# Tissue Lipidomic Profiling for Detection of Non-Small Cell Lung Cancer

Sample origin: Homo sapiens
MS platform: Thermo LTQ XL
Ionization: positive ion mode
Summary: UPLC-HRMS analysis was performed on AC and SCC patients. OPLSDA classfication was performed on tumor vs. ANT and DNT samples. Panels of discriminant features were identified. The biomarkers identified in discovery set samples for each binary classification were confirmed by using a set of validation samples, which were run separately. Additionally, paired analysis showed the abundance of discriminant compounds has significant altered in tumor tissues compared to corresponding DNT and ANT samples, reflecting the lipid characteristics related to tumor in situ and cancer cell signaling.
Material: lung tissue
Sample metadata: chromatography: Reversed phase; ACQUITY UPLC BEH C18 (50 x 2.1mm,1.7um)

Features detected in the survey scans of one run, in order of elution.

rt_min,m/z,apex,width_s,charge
11.17,784.5260,7.8e5,32,-
11.17,746.0116,5.9e5,13,-
11.17,629.6054,5.2e5,18,-
11.19,843.6566,1.1e6,14,-
11.19,569.5698,1.1e6,23,-
11.19,291.2165,6.8e5,25,-
11.19,818.6369,5.6e5,8,-
11.21,743.5768,1.2e6,40,-
11.21,564.5711,8.5e5,22,-
11.21,236.1493,5.4e5,6,-
11.23,686.5715,6.9e6,22,1
11.23,186.6395,1.0e6,18,-
11.23,785.5305,6.8e5,14,-
11.25,598.5769,1.3e6,17,-
11.25,739.6278,1.2e6,38,-
11.25,659.5968,9.6e5,37,-
11.25,539.5233,7.9e5,27,-
11.25,738.5794,7.7e5,55,-
11.25,298.2741,6.3e5,22,-
11.27,691.5251,7.5e5,15,-
11.27,839.5638,5.7e5,29,-
11.29,808.6657,6.4e6,22,-
11.29,102.0918,4.9e6,42,-
11.29,568.5661,2.4e6,23,-
11.29,667.5273,1.7e6,20,1
11.29,830.6480,1.4e6,39,1
11.29,790.6540,1.1e6,27,1
11.29,692.5247,6.4e5,50,-
11.29,867.5962,6.3e5,20,-
11.29,650.6085,5.6e5,19,-
11.31,628.6016,1.3e6,13,-
11.31,383.3306,7.6e5,19,-
11.31,707.5000,6.7e5,12,-
11.31,866.5913,6.4e5,47,-
11.31,646.5486,6.3e5,20,-
11.31,104.1155,5.6e5,15,-
11.33,122.0813,3.3e6,47,-
11.33,835.6908,1.1e6,16,1
11.33,700.5267,6.7e5,28,-
11.33,610.1842,5.3e5,6,-
11.33,579.5337,5.3e5,12,-
11.34,809.6707,3.5e6,21,-
11.34,167.0127,1.1e6,133,-
11.34,628.3744,1.0e6,30,-
11.34,863.6280,8.5e5,65,-
11.34,443.4038,6.6e5,11,-
11.36,848.6143,3.2e6,23,-
11.36,782.6489,2.1e6,22,-
11.36,799.6021,1.6e6,6,-
11.36,645.5438,1.4e6,21,-
11.36,521.5123,9.4e5,65,-
11.36,750.6219,5.6e5,15,-
11.36,195.1226,5.3e5,22,-
11.38,683.5003,7.9e5,23,-
11.38,398.2322,5.1e5,36,-
11.38,766.6101,5.1e5,38,-
11.40,868.6696,4.5e6,26,-
11.40,634.5846,1.2e6,16,-
11.40,733.6201,6.7e5,7,-
11.40,821.5952,6.6e5,23,-
11.40,100.0746,5.2e5,18,-
11.42,900.6832,9.2e6,22,1
11.42,763.6589,3.0e6,22,-
11.42,862.6224,1.7e6,45,-
11.42,882.6063,5.6e5,19,-
11.44,688.5869,4.4e6,27,-
11.44,849.6181,1.8e6,25,1
11.44,942.6927,8.7e5,22,1
11.46,633.5803,1.6e6,23,-
11.46,783.6524,1.1e6,22,-
11.46,803.6742,7.0e5,14,-
11.46,692.5583,6.4e5,18,-
11.46,606.5784,5.4e5,14,-
11.46,709.5159,5.3e5,19,-
11.48,849.6551,5.5e6,33,-
11.48,757.5919,3.6e6,29,-
11.48,830.6039,2.9e6,16,-
11.48,799.6028,1.8e6,7,-
11.48,594.5818,1.4e6,20,-
11.48,789.5458,6.7e5,20,-
11.48,481.4727,6.6e5,15,-
11.48,366.3730,5.8e5,16,-
11.50,689.5901,2.2e6,25,1
11.50,146.9802,6.0e5,19,-
11.50,191.0702,5.5e5,15,-
11.52,835.6621,2.2e6,23,-
11.52,793.6255,5.4e5,13,-
11.54,868.6063,2.9e6,28,1
11.54,831.6117,1.6e6,15,-
11.54,894.6212,1.4e6,22,1
11.54,779.6237,9.1e5,16,-
11.54,595.5855,8.4e5,26,-
11.54,549.5437,7.4e5,6,-
11.56,804.5885,5.0e6,20,-
11.56,103.1121,4.0e6,7,1
11.58,321.3152,6.0e5,94,-
11.60,847.6133,7.5e5,23,-
11.62,805.5942,2.4e6,23,-
11.62,799.6033,2.0e6,18,-
11.62,604.5381,1.1e6,35,-
11.62,581.5697,1.0e6,16,-
11.62,722.5086,9.8e5,66,1
11.62,415.2113,7.1e5,43,-
11.64,103.1122,4.9e6,11,-
11.64,795.6390,2.1e6,26,-
11.66,893.6818,3.4e6,42,1
11.68,650.6081,6.9e5,11,-
11.68,361.2736,6.5e5,35,-
11.70,122.0813,3.5e6,11,-
11.70,629.5499,3.4e6,38,1
11.70,802.5705,1.2e6,28,-
11.70,620.5975,1.1e6,14,1
11.70,386.3527,5.2e5,11,-
11.72,870.6212,6.0e6,51,1
11.72,892.6781,5.4e6,39,-
11.72,639.5714,7.2e5,25,-
11.73,805.6781,4.2e6,29,1
11.73,603.5342,3.1e6,32,-
11.73,878.6606,2.4e6,21,1
11.73,580.5660,2.1e6,25,-
11.73,562.5557,2.0e6,16,-
11.73,1134.7868,1.2e6,22,-
11.73,856.6197,1.0e6,18,-
11.73,280.2634,8.2e5,40,-
11.73,530.3249,5.2e5,20,-
11.75,829.6472,1.8e6,20,-
11.75,283.2825,5.3e5,27,-
11.77,647.5797,1.2e6,41,-
11.77,734.6385,7.5e5,13,-
11.79,620.5608,1.9e6,31,1
11.79,869.6726,1.1e6,30,-
11.79,888.6441,9.4e5,27,-
11.79,882.6066,5.8e5,8,-
11.81,103.1122,4.8e6,15,-
11.81,804.6363,3.5e6,34,1
11.81,807.6827,8.0e5,30,-
11.81,563.5591,7.3e5,15,-
11.81,857.6236,6.5e5,24,-
11.83,828.6461,3.7e6,55,-
11.83,632.5973,2.9e6,31,-
11.83,832.5815,8.9e5,91,1
11.83,195.1228,5.8e5,35,-
11.83,733.5903,5.3e5,8,-
11.85,343.2955,5.7e5,47,-
11.85,818.6371,5.3e5,9,-
11.85,123.0554,5.2e5,18,-
11.87,757.5541,2.4e6,84,-
11.87,828.6911,9.0e5,25,-
11.87,274.0919,6.0e5,25,-
11.87,631.6214,5.7e5,18,-
11.87,163.0977,5.6e5,25,-
11.87,1108.7710,5.3e5,12,-
11.89,646.5764,2.9e6,40,-
11.89,633.6020,1.5e6,18,-
11.89,664.6232,1.1e6,41,-
11.89,209.0808,6.1e5,64,-
11.89,574.5564,5.3e5,18,-
11.89,756.6325,5.1e5,27,-
11.91,770.6031,5.8e6,32,-
11.91,614.5870,1.5e6,32,1
11.91,857.7099,7.2e5,33,-
11.91,138.0549,5.1e5,17,-
11.93,672.5915,7.5e5,26,-
11.93,889.6469,5.9e5,22,-
11.95,821.6509,4.9e6,26,-
11.95,651.5315,1.6e6,22,1
11.95,792.6490,1.0e6,12,-
11.95,284.2947,5.4e5,28,-
11.97,771.6067,2.8e6,24,-
11.97,798.6802,1.3e6,32,-
11.97,847.6677,1.1e6,24,-
11.97,793.6500,9.7e5,13,-
11.97,297.2423,5.8e5,13,-
11.97,576.5715,5.7e5,19,-
11.97,858.7112,5.6e5,19,-
11.99,625.5167,1.3e6,40,1
11.99,618.6186,9.2e5,24,-
11.99,338.3306,5.2e5,7,-
11.99,700.5266,5.1e5,20,-
12.01,606.5813,1.3e6,31,-
12.01,592.5662,1.3e6,26,1
12.01,748.6910,8.1e5,27,-
12.01,657.2342,7.4e5,34,-
12.03,872.6521,1.7e6,20,1
12.03,654.5795,1.2e6,41,-
12.03,780.6680,7.8e5,33,1
12.03,813.5466,7.7e5,13,-
12.03,665.6270,6.9e5,37,-
12.03,906.6041,6.4e5,40,-
12.03,721.6443,5.6e5,14,-
12.03,634.5406,5.5e5,52,-
12.03,286.2376,5.1e5,28,-
12.05,681.4835,2.2e6,133,-
12.05,602.5481,5.9e5,38,-
12.05,360.3622,5.5e5,112,-
12.07,607.4697,1.9e6,27,-
12.07,366.1394,1.3e6,34,-
12.07,200.1646,5.9e5,49,-
12.07,758.6019,5.5e5,6,-
12.09,1160.0028,1.4e6,17,1
12.09,588.5714,1.0e6,30,-
12.09,772.5254,7.7e5,131,-
12.09,628.5636,7.7e5,21,-
12.09,798.5402,6.8e5,45,-
12.09,354.3367,6.7e5,8,-
12.09,904.6772,5.6e5,6,-
12.11,830.6822,5.7e6,48,-
12.11,551.5032,1.9e6,29,-
12.11,793.5613,7.3e5,80,-
12.13,846.6352,1.6e6,26,1
12.13,896.6367,1.1e6,27,-
12.13,171.1491,1.0e6,93,-
12.13,466.4982,7.7e5,24,-
12.13,607.5854,6.3e5,25,-
12.13,636.6288,5.5e5,14,-
12.15,844.6867,4.1e6,24,1
12.15,646.6137,1.4e6,22,-
12.15,158.1539,6.7e5,15,-
12.15,360.1498,6.5e5,91,-
12.15,810.6327,5.5e5,18,-
12.17,664.4566,5.3e6,140,-
12.17,586.5405,2.4e6,26,1
12.17,313.2734,2.2e6,34,-
12.17,794.6487,8.8e5,20,-
12.17,552.5071,8.7e5,21,-
12.17,330.3365,5.2e5,24,-
12.19,917.6814,1.6e6,25,-
12.19,855.6640,1.1e6,26,-
12.19,897.6389,7.7e5,64,-
12.19,818.6706,7.4e5,19,-
12.19,162.0761,6.7e5,49,-
12.19,610.5769,6.5e5,21,-
12.19,970.7173,6.4e5,17,-
12.19,658.6134,6.0e5,22,-
12.19,295.2268,5.2e5,20,-
12.21,645.5448,4.2e6,20,1
12.21,669.5332,3.0e6,33,1
12.21,685.5042,9.8e5,34,-
12.21,709.5158,9.4e5,34,1
12.21,608.4729,7.9e5,27,-
12.21,428.3371,6.2e5,71,-
12.21,732.6097,6.1e5,18,-
12.23,688.5868,6.3e6,26,-
12.23,777.6488,1.1e6,26,-
12.23,663.6080,8.9e5,25,-
12.23,415.2114,8.4e5,62,-
12.23,839.6987,7.5e5,47,-
12.23,560.5014,6.2e5,28,-
12.23,287.2368,6.1e5,20,-
12.23,284.2946,5.2e5,14,-
12.25,784.6122,6.9e6,22,-
12.25,803.6636,6.8e6,26,1
12.25,916.6788,2.1e6,31,-
12.25,918.6913,1.1e6,52,-
12.25,361.2735,1.0e6,21,-
12.25,647.6168,7.3e5,29,-
12.25,408.3354,6.2e5,23,-
12.25,692.5233,5.4e5,9,-
12.27,261.2423,7.7e5,122,-
12.27,314.2771,7.1e5,35,-
12.27,676.5872,6.1e5,16,-
12.29,683.5007,7.1e6,31,1
12.29,103.1122,4.8e6,57,-
12.29,341.3048,4.4e6,25,1
12.29,577.5186,1.8e6,30,-
12.29,1186.0180,1.3e6,27,1
12.29,312.3624,5.2e5,26,-
12.29,104.0710,5.1e5,60,-
12.31,854.6618,1.8e6,40,-
12.31,618.5819,1.5e6,21,1
12.31,685.4351,7.4e5,58,-
12.31,343.2956,5.8e5,8,-
12.33,118.0865,1.7e6,104,-
12.33,369.3514,7.8e5,50,-
12.34,902.6991,4.2e6,28,1
12.34,693.5425,2.4e6,30,-
12.34,636.5922,1.1e6,19,1
12.34,785.6166,1.0e6,24,-
12.34,962.7127,9.1e5,28,-
12.34,641.5867,9.0e5,29,-
12.34,836.5436,6.2e5,47,-
12.34,820.6232,6.1e5,30,-
12.36,612.5561,7.5e6,23,1
12.36,756.5504,4.1e6,119,-
12.36,898.6663,2.5e6,28,1
12.36,453.3250,1.5e6,99,-
12.36,578.5228,8.4e5,31,-
12.36,671.5598,7.6e5,19,-
12.36,780.6305,7.6e5,42,-
12.36,574.5545,7.5e5,26,-
12.36,682.4864,6.9e5,69,-
12.36,670.6120,6.8e5,14,-
12.36,378.3341,6.5e5,35,-
12.36,616.6025,5.8e5,26,-
12.38,633.4853,3.2e6,34,1
12.38,689.5903,2.8e6,29,1
12.38,339.2893,2.2e6,31,1
12.38,665.4601,1.7e6,55,-
12.38,714.6029,8.0e5,52,-
12.38,658.5752,7.3e5,29,1
12.38,685.2031,6.6e5,50,1
12.38,797.6664,6.4e5,14,-
12.38,817.5778,5.9e5,33,-
12.38,610.5401,5.8e5,38,-
12.40,757.5925,3.1e6,51,-
12.40,694.5455,1.4e6,28,-
12.40,340.3485,9.9e5,94,-
12.40,666.5817,8.7e5,51,-
12.40,310.3104,7.9e5,126,-
12.40,356.3522,6.4e5,84,-
12.40,778.6202,6.4e5,34,-
12.40,817.6436,6.1e5,21,-
12.40,740.5556,5.6e5,41,-
12.40,1137.7956,5.3e5,22,-
12.42,552.5714,3.5e6,25,1
12.42,648.6287,1.8e6,55,-
12.42,358.3679,7.0e5,58,-
12.42,163.0977,5.9e5,37,-
12.42,312.3624,5.5e5,36,-
12.42,855.6966,5.5e5,14,-
12.44,682.6342,2.8e6,28,1
12.44,850.6319,9.1e5,34,-
12.44,391.2840,8.2e5,80,-
12.44,623.6176,6.6e5,24,-
12.44,779.6580,5.2e5,11,-
12.46,1134.7875,6.8e6,25,1
12.46,122.0814,6.5e6,55,-
12.46,385.3505,3.5e6,110,1
12.46,891.6664,1.1e6,24,-
12.46,684.5896,8.5e5,44,-
12.46,443.4037,6.8e5,36,-
12.48,802.5721,7.7e5,31,1
12.48,705.6185,5.5e5,25,-
12.50,226.1800,9.5e5,83,-
12.50,402.1823,7.8e5,45,-
12.50,704.6164,7.2e5,17,-
12.50,694.4954,6.3e5,68,-
12.50,626.5864,5.6e5,11,-
12.52,228.1958,2.1e6,82,-
12.52,1116.7760,8.7e5,17,1
12.52,462.2981,5.8e5,19,-
12.54,643.5269,6.2e6,32,1
12.54,328.3209,9.5e5,26,-
12.54,789.5444,5.4e5,12,-
12.57,622.6128,1.1e6,30,-
12.57,589.5555,9.1e5,23,-
12.57,942.6937,8.0e5,31,-
12.57,290.2689,7.6e5,85,-
12.57,888.6841,6.8e5,21,-
12.59,1156.7691,1.1e6,24,1
12.59,666.6391,9.6e5,20,-
12.59,887.5639,5.9e5,17,-
12.59,970.7179,5.1e5,23,-
12.61,656.6184,1.2e6,23,-
12.61,381.0794,5.5e5,19,-
12.63,828.6934,3.6e6,27,-
12.63,799.6040,2.7e6,30,-
12.63,988.7288,1.9e6,45,1
12.63,659.5010,1.8e6,32,-
12.63,172.2059,9.3e5,71,-
12.63,771.6519,9.3e5,29,-
12.63,792.6714,6.8e5,52,-
12.63,415.3893,6.5e5,47,-
12.63,943.6962,6.4e5,16,-
12.63,1010.7105,6.2e5,22,-
12.63,605.6057,5.7e5,21,-
12.65,365.1053,5.9e6,42,1
12.65,600.5689,2.8e6,18,-
12.65,124.0871,1.4e6,64,-
12.65,480.3084,1.1e6,18,-
12.65,1130.7523,5.6e5,13,-
12.65,590.5870,5.4e5,15,-
12.67,102.1282,2.0e6,81,-
12.67,318.3002,1.7e6,94,-
12.67,270.3154,1.3e6,118,-
12.67,116.1436,8.0e5,69,-
12.67,136.0869,6.8e5,57,-
12.67,244.1907,5.5e5,14,-
12.69,339.3451,7.1e6,107,-
12.69,824.6146,3.9e6,25,-
12.69,770.6481,1.9e6,25,-
12.69,721.5070,1.7e6,84,-
12.69,422.3029,1.4e6,54,-
12.69,130.1591,1.1e6,54,-
12.69,752.6377,1.0e6,39,-
12.69,336.3261,7.7e5,67,-
12.69,428.3848,7.1e5,25,-
12.69,429.4052,6.2e5,25,-
12.69,195.1227,6.2e5,30,-
12.69,919.6963,6.1e5,18,-
12.69,230.2479,5.9e5,26,-
12.73,800.6510,7.4e6,21,-
12.73,452.3216,4.8e6,147,-
12.73,1108.7715,3.0e6,24,-
12.73,407.3325,2.9e6,51,-
12.73,442.4002,2.8e6,82,-
12.73,636.6406,1.5e6,18,1
12.73,144.1019,1.2e6,64,-
12.73,604.6024,1.1e6,24,-
12.73,236.1492,7.9e5,52,-
